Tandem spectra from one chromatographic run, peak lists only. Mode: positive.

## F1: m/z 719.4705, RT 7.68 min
  184.0704 <31>
  207.1004 <27>
  211.0601 <39>
  223.1313 <52>
  263.1254 <44>
  277.1367 <26>
  295.1553 <29>
  319.2250 <40>
  322.1388 <27>
  335.1429 <31>
  335.2170 <26>
  407.2399 <28>
  447.2322 <79>
  463.2661 <36>
  465.2975 <100>
  503.2633 <53>
  519.2931 <28>
  559.3560 <53>
  573.3412 <30>
  573.3750 <41>
  577.5179 <50>
  589.3455 <31>
  591.3508 <79>
  621.4883 <29>
  631.3853 <97>
  632.3930 <32>
  685.4599 <40>
  719.4673 <44>

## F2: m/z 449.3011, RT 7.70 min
  96.0897 <30>
  103.0979 <27>
  121.1028 <36>
  133.0994 <34>
  136.0961 <24>
  137.1338 <25>
  147.1133 <43>
  150.0730 <25>
  161.1285 <40>
  171.1127 <22>
  174.1280 <23>
  175.1079 <26>
  179.1337 <22>
  184.0918 <22>
  187.1057 <28>
  189.1162 <22>
  193.1570 <22>
  200.1569 <24>
  205.1150 <22>
  216.1543 <23>
  222.1014 <26>
  246.1460 <22>
  258.1291 <22>
  277.1933 <29>
  311.2920 <75>
  416.3078 <24>
  447.2806 <62>
  449.2996 <100>

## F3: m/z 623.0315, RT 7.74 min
  287.9481 <5>
  289.9422 <8>
  309.9486 <4>
  311.9488 <4>
  329.9576 <5>
  331.9561 <13>
  333.9495 <6>
  351.9579 <10>
  352.9449 <4>
  353.9557 <4>
  393.9719 <25>
  395.9658 <4>
  413.9756 <17>
  415.9722 <17>
  455.9888 <22>
  457.9834 <8>
  475.9949 <23>
  477.9882 <43>
  478.9854 <6>
  496.0048 <4>
  540.0070 <98>
  541.0084 <12>
  558.0160 <33>
  559.0199 <5>
  623.0315 <100>

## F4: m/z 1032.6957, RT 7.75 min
  255.0795 <1>
  259.1658 <2>
  260.1704 <1>
  411.3205 <1>
  592.6763 <2>
  758.5137 <6>
  759.5162 <2>
  760.5244 <1>
  944.6388 <1>
  969.5693 <1>
  1029.6013 <1>
  1032.6952 <100>

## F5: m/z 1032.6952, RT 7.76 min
  195.0677 <4>
  203.1089 <5>
  255.0825 <3>
  259.1689 <67>
  260.1725 <14>
  449.1776 <4>
  475.1956 <4>
  489.2087 <15>
  506.2071 <4>
  528.2817 <4>
  529.2836 <3>
  536.6091 <8>
  561.2689 <19>
  676.3607 <4>
  693.3630 <8>
  694.3657 <4>
  732.4223 <5>
  749.4144 <3>
  758.5222 <6>
  766.4323 <4>
  936.5652 <3>
  969.5715 <15>
  970.5698 <6>
  970.6138 <5>
  971.5737 <3>
  1002.5718 <24>
  1003.5736 <11>
  1032.6982 <100>

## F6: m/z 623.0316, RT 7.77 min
  125.9931 <4>
  269.9360 <4>
  287.9474 <5>
  289.9402 <6>
  290.9265 <4>
  331.9542 <11>
  333.9506 <4>
  351.9582 <7>
  353.9546 <6>
  393.9699 <18>
  395.9646 <4>
  413.9775 <14>
  415.9724 <15>
  455.9876 <18>
  457.9856 <7>
  475.9922 <22>
  477.9884 <42>
  478.9848 <5>
  540.0060 <100>
  541.0068 <12>
  558.0161 <33>
  559.0234 <4>
  623.0309 <97>

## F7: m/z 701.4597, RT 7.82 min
  207.1001 <64>
  211.0607 <56>
  247.1281 <34>
  263.1253 <77>
  333.2002 <79>
  335.1471 <58>
  335.2162 <55>
  389.2282 <36>
  391.2437 <78>
  407.2389 <35>
  435.2354 <71>
  445.2560 <58>
  446.2620 <39>
  463.2675 <88>
  464.2688 <36>
  475.2634 <42>
  487.2657 <81>
  503.2994 <52>
  515.3022 <36>
  527.3027 <56>
  557.3457 <35>
  573.3466 <73>
  574.3468 <59>
  575.3526 <59>
  613.3685 <63>
  614.3789 <34>
  615.3895 <100>
  655.4209 <36>

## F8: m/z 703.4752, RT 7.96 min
  209.1145 <24>
  211.0576 <12>
  223.1303 <20>
  247.1299 <27>
  279.1560 <15>
  303.1560 <30>
  317.2083 <16>
  335.2194 <33>
  351.1780 <39>
  375.1777 <20>
  391.2443 <29>
  407.2393 <18>
  443.2763 <14>
  445.2547 <14>
  458.3003 <16>
  463.2661 <31>
  485.2877 <24>
  486.2946 <60>
  487.2980 <18>
  503.2975 <51>
  504.3004 <13>
  515.2979 <15>
  527.2964 <100>
  528.3010 <30>
  597.3759 <40>
  598.3783 <13>
  615.3870 <95>
  616.3900 <38>

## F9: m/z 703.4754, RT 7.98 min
  139.0371 <17>
  153.0528 <17>
  209.1141 <32>
  211.0579 <32>
  223.1299 <40>
  247.1302 <38>
  303.1566 <42>
  311.1453 <19>
  317.2087 <31>
  335.2180 <49>
  351.1780 <32>
  373.2348 <17>
  375.1760 <22>
  391.2443 <39>
  433.2563 <19>
  445.2549 <27>
  446.2589 <19>
  463.2665 <65>
  464.2687 <17>
  475.2652 <34>
  486.2923 <29>
  503.2968 <23>
  527.2964 <56>
  528.2974 <18>
  597.3754 <53>
  598.3804 <22>
  615.3864 <100>
  616.3878 <37>

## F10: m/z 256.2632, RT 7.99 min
  98.0991 <5>
  112.1129 <5>
  120.0858 <6>
  125.0966 <5>
  136.1120 <5>
  141.1495 <5>
  159.1085 <4>
  181.1068 <5>
  215.2104 <5>
  238.2540 <15>
  240.1203 <5>
  256.2618 <100>

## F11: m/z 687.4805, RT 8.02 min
  209.1147 <11>
  223.1311 <10>
  230.1370 <8>
  251.1247 <14>
  267.1193 <12>
  317.2057 <16>
  319.2217 <32>
  321.1653 <8>
  333.1643 <9>
  335.2195 <22>
  373.2354 <9>
  375.2488 <14>
  391.2469 <13>
  434.2631 <18>
  447.2718 <37>
  461.2925 <11>
  489.3151 <11>
  503.3443 <9>
  547.3709 <16>
  558.3865 <16>
  559.3600 <12>
  571.4095 <9>
  575.3837 <10>
  599.3928 <100>
  600.3945 <27>
  669.4671 <24>
  670.4683 <13>
  687.4838 <36>

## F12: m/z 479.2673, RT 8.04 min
  109.1001 <10>
  111.0466 <6>
  140.0704 <5>
  141.0541 <6>
  146.0318 <7>
  169.0525 <8>
  173.1182 <14>
  187.1190 <6>
  195.1018 <5>
  202.1751 <6>
  208.1270 <7>
  228.2707 <31>
  235.0689 <5>
  244.0814 <6>
  255.1140 <5>
  256.2965 <25>
  284.3307 <12>
  299.0660 <5>
  383.3483 <7>
  399.2853 <5>
  436.4773 <6>
  454.2702 <6>
  461.3369 <8>
  479.2627 <100>

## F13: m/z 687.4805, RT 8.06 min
  95.0891 <5>
  109.1041 <6>
  207.0983 <7>
  223.1297 <11>
  247.1253 <5>
  263.1212 <5>
  301.2157 <5>
  317.2029 <8>
  319.2245 <8>
  323.1473 <7>
  335.1435 <5>
  335.2176 <10>
  375.2460 <11>
  391.2455 <11>
  447.2755 <6>
  489.3174 <5>
  547.3531 <6>
  557.3473 <7>
  559.3593 <100>
  560.3597 <29>
  561.3614 <8>
  597.3797 <13>
  599.3890 <21>
  600.4011 <7>
  669.4710 <10>
  670.4817 <5>
  685.4598 <8>
  687.4824 <15>

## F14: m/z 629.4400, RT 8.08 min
  121.1012 <8>
  163.1087 <10>
  191.1016 <8>
  207.0977 <28>
  222.1185 <8>
  233.1147 <25>
  247.1303 <75>
  248.1347 <14>
  261.1454 <8>
  283.2823 <9>
  305.1385 <14>
  317.2086 <79>
  318.2117 <29>
  321.2488 <8>
  333.2025 <36>
  335.2170 <37>
  336.2281 <12>
  357.2430 <9>
  361.1988 <9>
  389.2272 <15>
  403.2436 <8>
  501.3172 <44>
  502.3219 <19>
  503.3280 <12>
  541.3493 <100>
  542.3571 <28>
  611.4399 <11>
  613.4282 <9>

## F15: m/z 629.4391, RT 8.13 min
  207.0994 <33>
  219.0984 <9>
  233.1141 <10>
  247.1295 <34>
  261.1471 <25>
  263.1259 <11>
  305.1337 <26>
  317.2088 <100>
  318.2123 <29>
  319.1498 <9>
  321.2381 <11>
  333.2016 <49>
  334.2058 <9>
  335.2187 <39>
  375.2152 <13>
  389.2302 <24>
  445.2915 <12>
  500.3463 <21>
  501.3175 <81>
  502.3223 <27>
  503.3247 <9>
  541.3509 <95>
  542.3552 <26>
  543.3596 <11>
  545.3779 <13>
  611.4271 <18>
  612.4229 <9>
  629.4418 <26>

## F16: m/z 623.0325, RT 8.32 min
  125.9915 <6>
  269.9385 <4>
  287.9455 <4>
  289.9422 <7>
  290.9281 <4>
  291.9370 <4>
  311.9487 <4>
  329.9586 <4>
  331.9540 <9>
  333.9476 <4>
  351.9583 <7>
  353.9537 <6>
  373.9627 <5>
  393.9698 <23>
  395.9645 <4>
  413.9750 <15>
  415.9702 <13>
  455.9880 <22>
  457.9819 <5>
  475.9944 <25>
  477.9895 <41>
  478.9850 <6>
  540.0063 <100>
  541.0092 <12>
  558.0170 <31>
  559.0167 <5>
  620.7040 <10>
  623.0322 <81>

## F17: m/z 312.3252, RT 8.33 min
  123.1159 <3>
  130.0826 <2>
  130.1167 <3>
  142.1371 <2>
  145.1035 <3>
  160.1202 <3>
  184.8883 <2>
  205.1252 <2>
  228.2276 <2>
  253.2366 <3>
  269.1272 <2>
  293.2087 <2>
  310.3141 <13>
  312.3242 <100>

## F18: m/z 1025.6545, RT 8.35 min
  333.2014 <42>
  445.2540 <29>
  517.3074 <28>
  557.3472 <53>
  589.3353 <48>
  605.3579 <33>
  629.3695 <68>
  630.3635 <28>
  641.3733 <30>
  667.4189 <34>
  669.4044 <62>
  681.4335 <29>
  707.4466 <34>
  709.4199 <39>
  723.4417 <37>
  739.4332 <31>
  741.4439 <35>
  779.4763 <51>
  780.4783 <42>
  781.4836 <61>
  793.4790 <28>
  821.5295 <29>
  849.5344 <29>
  867.5517 <56>
  868.5704 <42>
  937.5745 <28>
  979.6249 <35>
  1025.6559 <100>

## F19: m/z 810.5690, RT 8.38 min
  184.0712 <27>
  185.0408 <17>
  201.0383 <83>
  202.0468 <26>
  203.0532 <62>
  312.1194 <33>
  313.1244 <34>
  330.1520 <15>
  348.2878 <58>
  349.2888 <10>
  418.3289 <48>
  419.3348 <17>
  432.3438 <38>
  433.3523 <12>
  448.3380 <11>
  526.3270 <10>
  582.3616 <36>
  583.3618 <17>
  610.3926 <33>
  611.4010 <27>
  612.3977 <11>
  640.4031 <21>
  664.4017 <100>
  665.4010 <33>
  666.4164 <13>
  792.5615 <15>
  808.5673 <17>
  810.5739 <86>

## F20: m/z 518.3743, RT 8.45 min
  249.0684 <7>
  250.0676 <1>
  305.1307 <32>
  306.1327 <3>
  361.1917 <100>
  362.1947 <22>
  363.1974 <3>
  417.2536 <32>
  418.2567 <8>
  419.2568 <1>
  473.3165 <11>
  474.3203 <3>

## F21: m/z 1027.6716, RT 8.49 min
  207.0950 <24>
  445.2516 <32>
  461.2509 <24>
  531.3186 <23>
  539.3300 <22>
  557.3472 <22>
  564.6483 <31>
  565.6496 <24>
  571.3610 <23>
  599.3583 <24>
  617.3648 <25>
  629.3673 <63>
  630.3711 <27>
  641.3762 <22>
  685.4360 <23>
  723.4284 <22>
  739.4717 <27>
  741.4538 <35>
  757.4908 <30>
  763.4808 <24>
  781.4860 <54>
  851.5536 <23>
  869.5885 <36>
  870.5823 <22>
  939.5829 <34>
  940.5867 <29>
  941.6014 <27>
  1027.6727 <100>

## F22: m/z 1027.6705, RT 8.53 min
  333.2002 <23>
  445.2560 <20>
  536.6128 <100>
  537.6135 <52>
  589.3359 <26>
  599.3568 <17>
  613.3389 <25>
  629.3591 <36>
  643.3815 <17>
  669.3901 <28>
  683.4011 <16>
  685.4355 <17>
  715.4508 <17>
  723.4459 <17>
  737.4438 <16>
  739.4408 <39>
  741.4500 <29>
  755.4758 <20>
  783.4954 <16>
  851.4957 <17>
  867.5662 <21>
  869.5743 <18>
  870.5800 <17>
  939.5781 <50>
  941.5892 <24>
  981.6224 <21>
  982.6291 <23>
  1027.6660 <85>

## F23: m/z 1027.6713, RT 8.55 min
  317.2114 <16>
  335.2184 <25>
  445.2546 <21>
  536.6097 <19>
  557.3499 <15>
  587.3624 <15>
  611.3642 <14>
  613.3347 <16>
  627.3790 <16>
  629.3652 <29>
  641.3600 <14>
  669.4001 <36>
  709.4465 <15>
  739.4579 <23>
  741.4557 <24>
  753.4628 <15>
  755.4736 <15>
  781.4852 <18>
  795.5021 <22>
  821.5154 <15>
  851.5344 <15>
  899.5532 <21>
  900.5505 <15>
  909.6035 <17>
  939.5840 <28>
  940.5999 <15>
  941.5997 <18>
  1027.6687 <100>

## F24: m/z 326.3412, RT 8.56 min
  105.0710 <4>
  167.9927 <4>
  175.0158 <4>
  218.0441 <4>
  251.0604 <4>
  253.0997 <4>
  265.1951 <5>
  284.3048 <8>
  285.2955 <4>
  309.3244 <5>
  324.3339 <6>
  326.3381 <100>

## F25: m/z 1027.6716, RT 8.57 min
  207.0977 <26>
  317.2070 <25>
  335.2186 <29>
  433.2661 <25>
  445.2552 <33>
  449.2516 <24>
  461.2538 <24>
  515.2943 <23>
  557.3469 <34>
  597.3761 <23>
  598.3795 <26>
  627.3840 <29>
  629.3616 <53>
  643.3748 <32>
  651.3816 <25>
  668.3887 <23>
  669.3940 <40>
  681.4167 <25>
  683.4512 <24>
  709.4623 <31>
  739.4595 <35>
  821.5142 <24>
  899.5449 <25>
  909.6004 <23>
  939.5859 <32>
  940.5823 <27>
  941.5919 <27>
  1027.6707 <100>

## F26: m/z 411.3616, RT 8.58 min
  100.1162 <2>
  121.0978 <2>
  131.0882 <2>
  133.0995 <3>
  135.1199 <4>
  144.0983 <2>
  145.1032 <3>
  149.1343 <4>
  155.0846 <2>
  157.0997 <3>
  159.1179 <4>
  161.1319 <4>
  163.1505 <3>
  171.1185 <2>
  185.1389 <3>
  187.1437 <4>
  213.1628 <3>
  239.1791 <2>
  317.2875 <2>
  338.3745 <4>
  350.3434 <2>
  352.3917 <45>
  353.3961 <14>
  394.4407 <100>
  395.4416 <28>
  396.4449 <4>
  409.4538 <4>
  411.3632 <3>

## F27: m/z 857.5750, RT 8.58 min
  173.1327 <5>
  195.0989 <3>
  225.0119 <3>
  277.2148 <3>
  317.2065 <3>
  354.4066 <3>
  417.2246 <7>
  429.3718 <100>
  430.3761 <32>
  431.3865 <4>
  505.2851 <4>
  561.3390 <4>
  577.3362 <4>
  578.3394 <4>
  589.3283 <4>
  600.3632 <5>
  617.3679 <10>
  629.3670 <3>
  641.3685 <7>
  642.3651 <3>
  711.4507 <7>
  712.4425 <4>
  729.4543 <13>
  730.4577 <4>
  731.4663 <4>
  769.4810 <7>
  770.4854 <4>
  857.5751 <5>

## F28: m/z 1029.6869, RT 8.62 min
  303.2305 <32>
  317.2079 <27>
  333.2029 <37>
  335.2195 <37>
  445.2542 <26>
  531.3340 <21>
  557.3452 <22>
  571.3625 <22>
  587.3564 <26>
  599.3551 <22>
  629.3668 <22>
  643.3738 <24>
  655.3893 <23>
  669.3846 <22>
  683.3993 <23>
  683.4453 <23>
  739.4777 <28>
  755.4904 <22>
  781.4932 <23>
  811.5736 <22>
  853.5037 <40>
  907.6077 <23>
  923.5880 <23>
  941.5994 <98>
  942.6035 <65>
  943.6035 <25>
  1027.6718 <22>
  1029.6901 <100>

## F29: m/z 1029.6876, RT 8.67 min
  317.2054 <14>
  333.2020 <22>
  335.2173 <26>
  445.2510 <16>
  557.3469 <19>
  589.3415 <28>
  629.3681 <48>
  630.3731 <16>
  643.3839 <27>
  653.3708 <15>
  683.4447 <17>
  699.4543 <15>
  717.4542 <17>
  739.4718 <22>
  741.4547 <33>
  755.4705 <24>
  757.4828 <15>
  781.4886 <16>
  783.4912 <16>
  813.4736 <26>
  814.4793 <15>
  869.5779 <16>
  871.5913 <15>
  901.5688 <30>
  902.5610 <17>
  941.5952 <69>
  942.5995 <43>
  1029.6843 <100>

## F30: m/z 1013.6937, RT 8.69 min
  259.1713 <55>
  317.2073 <23>
  319.2181 <17>
  333.2050 <19>
  375.2457 <19>
  501.2883 <19>
  505.2781 <17>
  571.3683 <16>
  599.3776 <17>
  627.3781 <23>
  643.3676 <17>
  667.4571 <18>
  685.4518 <23>
  701.4470 <21>
  741.4863 <31>
  773.5039 <16>
  795.4988 <20>
  797.4891 <32>
  828.5476 <17>
  838.5077 <19>
  867.5800 <21>
  923.5875 <22>
  925.6014 <51>
  926.6051 <54>
  927.6049 <16>
  1010.6614 <20>
  1011.6827 <48>
  1013.6876 <100>

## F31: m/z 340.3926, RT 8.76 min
  97.0954 <1>
  111.0809 <1>
  112.1071 <1>
  121.1103 <2>
  129.0692 <1>
  135.1219 <1>
  142.1269 <1>
  158.1512 <1>
  163.0320 <1>
  265.2526 <1>
  267.1737 <1>
  269.0842 <1>
  320.3221 <1>
  322.3165 <1>
  338.3410 <26>
  340.3932 <100>

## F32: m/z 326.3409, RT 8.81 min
  101.9317 <2>
  105.0635 <3>
  147.1078 <2>
  169.0327 <2>
  172.0989 <2>
  173.1046 <2>
  183.0995 <2>
  198.1809 <2>
  213.1522 <2>
  214.2255 <2>
  284.3344 <3>
  285.3286 <2>
  308.3335 <2>
  323.1626 <2>
  324.3199 <3>
  326.3401 <100>

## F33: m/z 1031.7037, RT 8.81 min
  207.0981 <12>
  281.1376 <13>
  321.1688 <13>
  335.2202 <22>
  435.2394 <11>
  445.2547 <15>
  446.2587 <11>
  447.2296 <13>
  447.2650 <12>
  491.2588 <11>
  531.3204 <11>
  557.3360 <11>
  559.3287 <12>
  571.3597 <13>
  587.3546 <12>
  589.3664 <13>
  605.3665 <16>
  629.3638 <29>
  643.3762 <12>
  657.4146 <12>
  741.4789 <12>
  783.5087 <18>
  871.5928 <15>
  943.6198 <56>
  944.6223 <30>
  945.6165 <15>
  1029.7052 <14>
  1031.7057 <100>

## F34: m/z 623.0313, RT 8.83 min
  125.9927 <5>
  269.9380 <4>
  287.9502 <5>
  289.9427 <6>
  290.9229 <4>
  291.9407 <3>
  311.9447 <3>
  331.9532 <11>
  333.9513 <4>
  351.9604 <8>
  353.9525 <6>
  393.9702 <26>
  411.9819 <4>
  413.9752 <15>
  415.9712 <15>
  455.9870 <18>
  457.9802 <5>
  475.9946 <22>
  477.9881 <35>
  478.9869 <5>
  540.0049 <100>
  541.0081 <12>
  558.0166 <31>
  559.0181 <4>
  620.7064 <17>
  623.0319 <89>

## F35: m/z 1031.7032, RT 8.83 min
  405.2276 <13>
  505.2719 <12>
  545.3447 <15>
  573.3358 <15>
  589.3353 <20>
  599.3483 <16>
  603.3553 <13>
  611.3651 <12>
  627.3766 <12>
  629.3701 <35>
  641.3707 <16>
  643.3850 <17>
  685.4615 <15>
  699.4584 <13>
  719.4639 <14>
  739.4697 <18>
  741.4575 <22>
  743.4800 <18>
  755.4622 <26>
  759.5005 <15>
  781.4884 <16>
  813.4962 <17>
  873.6083 <15>
  901.5726 <16>
  903.5908 <27>
  943.6121 <39>
  944.6246 <21>
  1031.6980 <100>

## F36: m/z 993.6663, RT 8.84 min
  223.1316 <47>
  247.1325 <44>
  315.1910 <45>
  333.2025 <100>
  485.2870 <41>
  543.3250 <39>
  571.3622 <41>
  597.3718 <46>
  667.4178 <48>
  669.4045 <53>
  681.4208 <47>
  685.4341 <57>
  707.4541 <40>
  709.4326 <60>
  725.4563 <61>
  737.4625 <43>
  749.4493 <63>
  755.4724 <45>
  777.4908 <40>
  779.4846 <51>
  795.5071 <48>
  819.5062 <57>
  849.5591 <43>
  859.5346 <52>
  905.5839 <70>
  907.5933 <69>
  947.6147 <43>
  993.6681 <98>

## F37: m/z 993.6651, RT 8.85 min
  315.1927 <38>
  333.2038 <50>
  335.2152 <30>
  445.2538 <45>
  557.3467 <29>
  629.3707 <29>
  669.3969 <50>
  683.4411 <36>
  685.4456 <31>
  709.4263 <46>
  723.4660 <29>
  725.4568 <41>
  737.4667 <34>
  738.4651 <29>
  749.4547 <49>
  755.4692 <40>
  779.4734 <55>
  819.5079 <50>
  821.5240 <37>
  859.5405 <48>
  889.5834 <35>
  905.5738 <49>
  906.5859 <29>
  907.5906 <71>
  908.5959 <46>
  947.6215 <47>
  948.6223 <33>
  993.6624 <100>

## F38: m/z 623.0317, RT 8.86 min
  204.9747 <4>
  245.9359 <4>
  247.9342 <4>
  269.9360 <6>
  287.9498 <4>
  289.9442 <6>
  290.9247 <4>
  291.9370 <4>
  331.9528 <12>
  333.9469 <4>
  351.9605 <7>
  353.9584 <5>
  373.9618 <4>
  393.9688 <22>
  411.9844 <4>
  413.9751 <13>
  415.9749 <13>
  455.9863 <22>
  457.9837 <7>
  475.9922 <20>
  477.9892 <37>
  478.9842 <5>
  540.0059 <93>
  541.0104 <14>
  558.0170 <35>
  559.0284 <5>
  620.7033 <21>
  623.0322 <100>

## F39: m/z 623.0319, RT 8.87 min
  125.9920 <4>
  269.9382 <5>
  289.9440 <7>
  290.9239 <6>
  291.9354 <6>
  329.9565 <5>
  331.9519 <11>
  333.9487 <5>
  349.9617 <4>
  351.9610 <12>
  352.9414 <4>
  353.9534 <7>
  393.9695 <24>
  395.9649 <7>
  411.9824 <4>
  413.9767 <16>
  415.9732 <18>
  455.9860 <21>
  457.9813 <6>
  475.9918 <23>
  477.9890 <41>
  478.9899 <4>
  540.0055 <96>
  541.0072 <13>
  558.0161 <33>
  559.0191 <4>
  620.7042 <21>
  623.0308 <100>

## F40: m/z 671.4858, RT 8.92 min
  207.0992 <11>
  209.1152 <2>
  211.0550 <1>
  241.1418 <1>
  263.1249 <8>
  264.1266 <2>
  335.1455 <5>
  337.2744 <4>
  338.2772 <2>
  359.2518 <2>
  391.2085 <3>
  418.2653 <1>
  431.2386 <2>
  431.2739 <2>
  445.2549 <1>
  449.2483 <1>
  473.3233 <1>
  531.3695 <1>
  541.3554 <1>
  542.3593 <2>
  543.3654 <100>
  544.3683 <37>
  545.3743 <5>
  546.3738 <1>
  583.3975 <3>
  653.4760 <2>
  654.4812 <1>
  671.4891 <4>

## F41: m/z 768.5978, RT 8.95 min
  144.1024 <10>
  184.0725 <7>
  200.1227 <4>
  236.1493 <40>
  237.1528 <5>
  354.4151 <5>
  456.3670 <19>
  457.3663 <7>
  474.3794 <100>
  475.3797 <26>
  476.3851 <4>
  494.3453 <6>
  495.3438 <5>
  512.3610 <15>
  513.3607 <7>
  542.3957 <5>
  639.5129 <5>
  680.5077 <10>
  732.5914 <5>
  733.5729 <6>
  734.5934 <49>
  735.6018 <16>
  736.5964 <8>
  750.5858 <55>
  751.5944 <27>
  752.5974 <7>
  766.5848 <5>
  768.5989 <8>

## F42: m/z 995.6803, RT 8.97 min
  247.1301 <32>
  251.1254 <35>
  317.2078 <41>
  333.2036 <46>
  335.2210 <50>
  485.2848 <32>
  487.2692 <33>
  597.3762 <43>
  598.3796 <37>
  627.3823 <44>
  628.3909 <36>
  668.4145 <33>
  669.4014 <43>
  709.4268 <70>
  757.4787 <42>
  779.5037 <32>
  797.5181 <54>
  819.5179 <61>
  820.5005 <46>
  821.5249 <69>
  822.5185 <49>
  861.5544 <44>
  889.5912 <51>
  907.5994 <86>
  908.5959 <69>
  909.6049 <64>
  910.6041 <41>
  995.6799 <100>

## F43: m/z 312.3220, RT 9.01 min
  154.1565 <3>
  170.1563 <3>
  183.1694 <4>
  191.0036 <3>
  225.2309 <4>
  268.2904 <4>
  294.3167 <13>
  295.3156 <5>
  310.3079 <12>
  310.3396 <4>
  312.3258 <100>

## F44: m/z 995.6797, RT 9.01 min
  333.2040 <35>
  445.2575 <35>
  485.2851 <33>
  557.3463 <44>
  597.3745 <39>
  645.3857 <38>
  667.4196 <33>
  669.3943 <75>
  683.4285 <37>
  685.4281 <38>
  709.4240 <37>
  737.4543 <38>
  739.4739 <33>
  740.4679 <32>
  757.4799 <60>
  779.4648 <71>
  780.4603 <35>
  781.4816 <66>
  797.5070 <44>
  821.5154 <38>
  849.5370 <43>
  867.5541 <47>
  869.5667 <49>
  907.5790 <78>
  908.5956 <41>
  909.6074 <58>
  910.6104 <34>
  995.6760 <100>

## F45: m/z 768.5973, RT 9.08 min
  144.0989 <7>
  162.1192 <6>
  236.1493 <81>
  237.1495 <11>
  260.1467 <7>
  402.2491 <11>
  456.3655 <21>
  457.3700 <7>
  474.3788 <100>
  475.3803 <41>
  494.3463 <14>
  496.3652 <12>
  512.3569 <25>
  528.3936 <14>
  529.3931 <8>
  542.4055 <9>
  570.4456 <7>
  639.5129 <12>
  640.4807 <20>
  680.4979 <11>
  734.5947 <73>
  735.5970 <38>
  736.6009 <10>
  750.5884 <65>
  751.5955 <35>
  752.6007 <14>
  765.5688 <8>
  768.6006 <23>

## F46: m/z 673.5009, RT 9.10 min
  139.0378 <23>
  153.0507 <27>
  209.1152 <24>
  211.0618 <55>
  223.1289 <100>
  267.1262 <25>
  295.1485 <22>
  303.2334 <24>
  307.1547 <70>
  319.2216 <28>
  337.2390 <21>
  337.2745 <23>
  347.1846 <26>
  359.2547 <30>
  361.2035 <33>
  418.2696 <94>
  431.2809 <78>
  432.2814 <38>
  445.2891 <42>
  459.3091 <22>
  473.3238 <22>
  502.3642 <31>
  519.3663 <31>
  531.3650 <34>
  543.3641 <96>
  544.3699 <33>
  655.4953 <30>
  673.4960 <54>

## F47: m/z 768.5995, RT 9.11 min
  144.1038 <8>
  162.1154 <7>
  236.1503 <64>
  260.1458 <14>
  374.2124 <7>
  456.3672 <29>
  457.3696 <9>
  474.3807 <100>
  475.3809 <44>
  476.3881 <12>
  495.3542 <8>
  496.3506 <12>
  512.3599 <31>
  513.3697 <8>
  528.3873 <9>
  542.4026 <8>
  638.4963 <8>
  639.5078 <7>
  640.4770 <36>
  641.5050 <8>
  680.5154 <7>
  734.5927 <56>
  735.5941 <33>
  736.6076 <14>
  750.5927 <74>
  751.5942 <42>
  752.5769 <12>
  768.5919 <14>

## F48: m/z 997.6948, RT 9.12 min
  317.2069 <17>
  335.2170 <32>
  597.3755 <28>
  627.3825 <17>
  639.3883 <19>
  645.3961 <16>
  669.3987 <32>
  709.4301 <28>
  710.4298 <14>
  725.4888 <18>
  727.4744 <14>
  739.4775 <22>
  740.4847 <16>
  751.4852 <14>
  757.4858 <20>
  779.5109 <20>
  780.5150 <29>
  797.5115 <26>
  803.5087 <31>
  804.5053 <17>
  821.5163 <100>
  822.5197 <51>
  891.5941 <50>
  892.5924 <22>
  909.6049 <84>
  910.6116 <54>
  911.6135 <19>
  997.6924 <42>

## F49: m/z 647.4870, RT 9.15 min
  139.0378 <13>
  167.0699 <6>
  198.0480 <14>
  209.1137 <20>
  211.0572 <16>
  223.1280 <11>
  247.1306 <12>
  263.1610 <11>
  303.1545 <13>
  313.2729 <18>
  317.2068 <7>
  335.1838 <6>
  335.2155 <17>
  335.2513 <19>
  391.2417 <8>
  407.2752 <51>
  421.2937 <11>
  463.3369 <21>
  507.3607 <10>
  517.3859 <7>
  518.3903 <42>
  519.3960 <14>
  559.3925 <100>
  560.3972 <35>
  561.4066 <8>
  629.4705 <13>
  630.4804 <6>
  647.4841 <20>

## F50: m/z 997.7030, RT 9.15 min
  181.0463 <31>
  317.2053 <30>
  335.2170 <52>
  493.2726 <24>
  557.3391 <32>
  627.3876 <22>
  629.3720 <31>
  645.3958 <28>
  668.4246 <24>
  669.3970 <44>
  670.4017 <25>
  685.4654 <35>
  693.3926 <27>
  739.4739 <37>
  757.4874 <30>
  763.4779 <40>
  781.4870 <81>
  782.4924 <46>
  821.5156 <61>
  822.5157 <31>
  851.5574 <24>
  869.5690 <30>
  891.6002 <35>
  892.5995 <23>
  909.6017 <100>
  910.6070 <56>
  911.6177 <24>
  997.6962 <75>

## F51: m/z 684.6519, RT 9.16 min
  97.1021 <2>
  111.1190 <2>
  121.0938 <2>
  135.1132 <2>
  252.2666 <14>
  253.2525 <2>
  264.2675 <43>
  265.2630 <12>
  266.2556 <4>
  270.2815 <7>
  282.2782 <100>
  283.2817 <19>
  284.2847 <2>
  300.2881 <53>
  301.2928 <7>
  318.2962 <4>
  367.3749 <3>
  384.3822 <6>
  426.3969 <3>
  630.6162 <3>
  631.6180 <2>
  648.6238 <13>
  649.6258 <5>
  666.5558 <2>
  666.6354 <43>
  667.6415 <16>
  668.6349 <5>
  684.6442 <3>

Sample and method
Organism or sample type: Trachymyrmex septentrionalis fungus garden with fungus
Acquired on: maXis
This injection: strain: JKS1884; material: fungus garden; method: C18 reverse phase, ESI positive, maXis Q-TOF; extract: dichloromethane-methanol 2:1
Title: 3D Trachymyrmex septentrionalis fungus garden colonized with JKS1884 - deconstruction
